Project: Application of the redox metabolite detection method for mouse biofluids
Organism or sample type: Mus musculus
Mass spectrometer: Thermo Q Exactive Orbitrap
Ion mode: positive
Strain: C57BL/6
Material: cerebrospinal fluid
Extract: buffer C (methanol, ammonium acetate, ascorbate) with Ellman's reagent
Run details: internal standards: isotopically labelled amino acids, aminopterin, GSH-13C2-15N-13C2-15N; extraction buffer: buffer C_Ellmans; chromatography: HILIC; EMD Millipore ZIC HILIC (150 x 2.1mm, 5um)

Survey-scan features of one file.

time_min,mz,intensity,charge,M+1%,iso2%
15.27,262.165,1.6e4,-,-,-
15.29,421.321,3.5e4,-,-,-
15.29,164.128,2.5e4,-,-,-
15.29,760.218,1.9e4,-,-,-
15.32,125.038,2.9e4,-,-,-
15.32,182.023,1.9e4,-,-,-
15.34,300.201,2.4e4,-,-,-
15.37,189.135,4.3e4,-,-,-
15.37,180.159,2.8e4,-,-,-
15.37,362.210,2.3e4,-,-,-
15.37,213.185,2.0e4,-,-,-
15.37,185.092,1.9e4,-,-,-
15.37,556.441,1.7e4,-,-,-
15.37,472.339,1.7e4,-,-,-
15.39,120.089,2.5e4,-,-,-
15.39,165.139,1.6e4,-,-,-
15.42,758.219,3.6e4,-,-,-
15.42,101.071,2.9e4,-,-,-
15.42,188.129,2.6e4,-,-,-
15.42,227.200,2.5e4,-,-,-
15.44,98.984,4.1e4,-,-,-
15.44,121.101,2.2e4,-,-,-
15.44,210.112,1.7e4,-,-,-
15.47,118.050,2.5e4,-,-,-
15.47,103.131,2.2e4,-,-,-
15.47,230.139,2.0e4,-,-,-
15.47,155.982,1.9e4,-,-,-
15.47,169.170,1.9e4,-,-,-
15.47,151.087,1.8e4,-,-,-
15.47,221.138,1.7e4,-,-,-
15.47,312.167,1.7e4,-,-,-
15.47,88.112,1.7e4,-,-,-
15.50,620.436,4.9e4,-,-,-
15.50,122.060,2.9e4,-,-,-
15.50,305.268,2.8e4,-,-,-
15.50,234.149,2.4e4,-,-,-
15.50,415.042,2.3e4,-,-,-
15.50,327.253,2.2e4,-,-,-
15.50,311.269,2.0e4,-,-,-
15.50,304.936,2.0e4,-,-,-
